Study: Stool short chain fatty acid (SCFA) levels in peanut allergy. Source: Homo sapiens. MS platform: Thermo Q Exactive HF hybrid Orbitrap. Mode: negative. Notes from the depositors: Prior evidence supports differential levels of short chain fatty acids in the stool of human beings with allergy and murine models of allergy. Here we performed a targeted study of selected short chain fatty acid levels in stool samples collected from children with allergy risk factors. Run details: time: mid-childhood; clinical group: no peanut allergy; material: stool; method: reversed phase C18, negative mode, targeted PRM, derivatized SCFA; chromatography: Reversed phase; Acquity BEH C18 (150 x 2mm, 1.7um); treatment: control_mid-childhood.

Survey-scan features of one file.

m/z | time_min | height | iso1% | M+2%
163.0252 | 10.35 | 6.9e4 | - | -
153.0489 | 10.35 | 6.8e4 | - | -
263.1151 | 10.35 | 6.7e4 | - | -
349.1170 | 10.35 | 6.5e4 | - | -
305.1369 | 10.35 | 6.4e4 | - | -
251.0900 | 10.35 | 6.0e4 | - | -
332.1377 | 10.35 | 5.9e4 | - | -
364.1279 | 10.35 | 5.8e4 | - | -
170.0352 | 10.35 | 5.7e4 | - | -
274.1311 | 10.35 | 5.4e4 | - | -
313.1420 | 10.35 | 5.3e4 | - | -
266.1049 | 10.36 | 9.2e4 | - | -
229.0920 | 10.36 | 7.4e4 | - | -
254.0685 | 10.36 | 6.9e4 | - | -
319.1063 | 10.36 | 6.6e4 | - | -
301.1168 | 10.36 | 6.4e4 | - | -
375.1434 | 10.36 | 5.4e4 | - | -
307.1426 | 10.36 | 5.1e4 | - | -
187.0733 | 10.37 | 2.3e5 | - | -
303.1112 | 10.37 | 7.4e4 | - | -
203.1046 | 10.37 | 5.6e4 | - | -
255.1101 | 10.39 | 6.9e4 | - | -
229.0497 | 10.39 | 5.0e4 | - | -
216.9654 | 10.41 | 4.8e5 | - | -
180.0884 | 10.41 | 6.0e4 | - | -
218.9625 | 10.42 | 1.3e5 | - | -
167.0930 | 10.42 | 5.5e4 | - | -
352.1278 | 10.42 | 6.8e4 | - | -
328.1529 | 10.42 | 5.7e4 | - | -
285.1219 | 10.43 | 6.7e4 | - | -
165.0297 | 10.43 | 5.8e4 | - | -
290.1009 | 10.43 | 5.1e4 | - | -
296.9979 | 10.43 | 5.1e4 | - | -
180.0520 | 10.43 | 6.9e4 | - | -
248.9604 | 10.43 | 6.6e4 | - | -
205.9658 | 10.43 | 6.6e4 | - | -
174.0300 | 10.46 | 7.3e4 | - | -
256.1033 | 10.46 | 6.7e4 | - | -
392.1594 | 10.46 | 6.4e4 | - | -
159.9785 | 10.46 | 5.5e4 | - | -
190.0384 | 10.46 | 5.1e4 | - | -
187.0733 | 10.47 | 1.8e5 | - | -
199.0833 | 10.47 | 5.6e4 | - | -
184.0277 | 10.48 | 5.4e4 | - | -
160.9752 | 10.49 | 5.7e4 | - | -
233.1546 | 10.49 | 5.3e4 | - | -
254.0685 | 10.49 | 6.1e4 | - | -
163.0983 | 10.50 | 6.5e4 | - | -
326.1009 | 10.50 | 5.9e4 | - | -
263.1151 | 10.52 | 6.4e4 | - | -
307.1427 | 10.52 | 5.7e4 | - | -
380.1592 | 10.52 | 5.0e4 | - | -
182.0928 | 10.53 | 8.4e4 | - | -
310.1166 | 10.53 | 7.5e4 | - | -
334.1169 | 10.53 | 6.5e4 | - | -
256.1031 | 10.53 | 6.4e4 | - | -
372.1427 | 10.53 | 6.3e4 | - | -
227.0573 | 10.53 | 6.1e4 | - | -
340.1528 | 10.53 | 5.7e4 | - | -
275.0114 | 10.54 | 7.9e4 | - | -
202.0809 | 10.54 | 6.6e4 | - | -
251.0687 | 10.55 | 7.9e4 | - | -
160.0871 | 10.55 | 7.0e4 | - | -
163.0252 | 10.55 | 6.1e4 | - | -
319.1062 | 10.55 | 5.8e4 | - | -
200.0825 | 10.55 | 6.6e4 | - | -
188.0672 | 10.55 | 5.5e4 | - | -
259.0838 | 10.55 | 5.3e4 | - | -
281.0794 | 10.56 | 5.8e4 | - | -
279.1213 | 10.56 | 5.6e4 | - | -
354.1434 | 10.56 | 5.6e4 | - | -
185.0658 | 10.57 | 6.6e4 | - | -
184.0277 | 10.57 | 5.2e4 | - | -
170.0352 | 10.59 | 6.1e4 | - | -
201.0969 | 10.59 | 5.4e4 | - | -
321.1316 | 10.59 | 6.5e4 | - | -
332.1114 | 10.60 | 6.1e4 | - | -
301.1419 | 10.61 | 6.6e4 | - | -
185.0574 | 10.62 | 9.4e4 | - | -
324.1327 | 10.62 | 8.9e4 | - | -
227.0573 | 10.62 | 8.4e4 | - | -
209.0829 | 10.62 | 8.1e4 | - | -
261.0741 | 10.62 | 7.2e4 | - | -
245.0681 | 10.62 | 7.1e4 | - | -
263.1262 | 10.62 | 6.3e4 | - | -
214.0923 | 10.62 | 6.0e4 | - | -
203.1045 | 10.62 | 5.9e4 | - | -
166.0250 | 10.62 | 5.7e4 | - | -
332.1479 | 10.62 | 5.2e4 | - | -
163.0982 | 10.63 | 6.5e4 | - | -
313.1421 | 10.63 | 5.5e4 | - | -
151.0252 | 10.63 | 5.1e4 | - | -
326.1877 | 10.64 | 5.4e4 | - | -
299.1010 | 10.66 | 7.3e4 | - | -
334.1171 | 10.66 | 6.6e4 | - | -
274.1311 | 10.66 | 5.8e4 | - | -
332.1378 | 10.66 | 5.4e4 | - | -
396.1541 | 10.66 | 5.3e4 | - | -
159.0402 | 10.66 | 5.2e4 | - | -
380.1591 | 10.66 | 7.4e4 | - | -
268.1204 | 10.66 | 6.7e4 | - | -
328.1529 | 10.66 | 6.4e4 | - | -
350.1374 | 10.66 | 6.3e4 | - | -
263.1150 | 10.66 | 5.9e4 | - | -
264.0740 | 10.67 | 6.1e4 | - | -
281.0794 | 10.68 | 6.4e4 | - | -
367.1638 | 10.68 | 5.3e4 | - | -
164.9264 | 10.69 | 6.3e4 | - | -
341.1117 | 10.70 | 6.0e4 | - | -
168.0558 | 10.70 | 5.9e4 | - | -
202.0809 | 10.71 | 8.7e4 | - | -
156.0769 | 10.71 | 7.3e4 | - | -
290.1009 | 10.71 | 6.7e4 | - | -
392.1594 | 10.71 | 6.3e4 | - | -
310.1168 | 10.71 | 6.3e4 | - | -
364.1280 | 10.71 | 5.7e4 | - | -
363.1436 | 10.71 | 5.7e4 | - | -
189.0411 | 10.72 | 1.9e5 | - | -
203.1046 | 10.72 | 8.1e4 | - | -
317.1005 | 10.72 | 7.1e4 | - | -
317.1269 | 10.72 | 6.6e4 | - | -
281.0898 | 10.72 | 6.6e4 | - | -
311.1011 | 10.72 | 6.4e4 | - | -
349.1170 | 10.72 | 6.3e4 | - | -
198.0668 | 10.72 | 6.1e4 | - | -
221.0870 | 10.72 | 5.8e4 | - | -
279.1212 | 10.72 | 5.6e4 | - | -
177.0662 | 10.72 | 5.4e4 | - | -
340.1276 | 10.72 | 4.9e4 | - | -
259.0838 | 10.73 | 6.9e4 | - | -
350.1374 | 10.73 | 6.5e4 | - | -
254.0685 | 10.73 | 5.9e4 | - | -
210.0516 | 10.74 | 6.0e4 | - | -
254.0897 | 10.75 | 8.2e4 | - | -
214.0923 | 10.75 | 6.0e4 | - | -
275.0114 | 10.76 | 6.9e4 | - | -
202.0386 | 10.76 | 5.6e4 | - | -
159.0401 | 10.78 | 5.2e4 | - | -
262.1197 | 10.79 | 1.3e5 | - | -
326.1878 | 10.79 | 7.0e4 | - | -
175.0810 | 10.79 | 6.5e4 | - | -
261.0742 | 10.80 | 5.4e4 | - | -
229.0497 | 10.81 | 5.7e4 | - | -
190.0384 | 10.82 | 5.2e4 | - | -
209.0828 | 10.83 | 7.0e4 | - | -
226.9658 | 10.84 | 5.7e4 | - | -
231.0631 | 10.85 | 8.3e4 | - | -
177.0662 | 10.85 | 8.3e4 | - | -
285.1220 | 10.85 | 7.7e4 | - | -
383.1589 | 10.85 | 7.2e4 | - | -
180.0519 | 10.85 | 7.1e4 | - | -
281.0900 | 10.85 | 7.0e4 | - | -
174.0858 | 10.85 | 6.3e4 | - | -
234.0783 | 10.85 | 6.2e4 | - | -
199.0833 | 10.85 | 6.0e4 | - | -
374.1484 | 10.85 | 6.0e4 | - | -
263.1151 | 10.85 | 5.9e4 | - | -
338.1485 | 10.85 | 5.9e4 | - | -
156.0405 | 10.86 | 1.5e5 | - | -
150.0299 | 10.86 | 1.2e5 | - | -
268.1204 | 10.86 | 8.9e4 | - | -
203.1045 | 10.86 | 8.6e4 | - | -
216.0775 | 10.86 | 8.6e4 | - | -
254.0686 | 10.86 | 7.5e4 | - | -
213.0524 | 10.86 | 7.4e4 | - | -
227.0572 | 10.86 | 7.0e4 | - | -
320.1374 | 10.86 | 7.0e4 | - | -
311.1012 | 10.86 | 6.9e4 | - | -
180.0883 | 10.86 | 6.9e4 | - | -
242.0873 | 10.86 | 6.9e4 | - | -
349.1171 | 10.86 | 6.8e4 | - | -
350.1373 | 10.86 | 6.4e4 | - | -
308.1373 | 10.86 | 6.1e4 | - | -
360.1330 | 10.86 | 6.0e4 | - | -
303.1112 | 10.90 | 8.0e4 | - | -
396.1540 | 10.90 | 5.8e4 | - | -
259.0838 | 10.92 | 7.8e4 | - | -
173.0575 | 10.92 | 7.2e4 | - | -
282.1210 | 10.92 | 5.2e4 | - | -
307.1426 | 10.93 | 5.3e4 | - | -
392.1595 | 10.96 | 5.5e4 | - | -
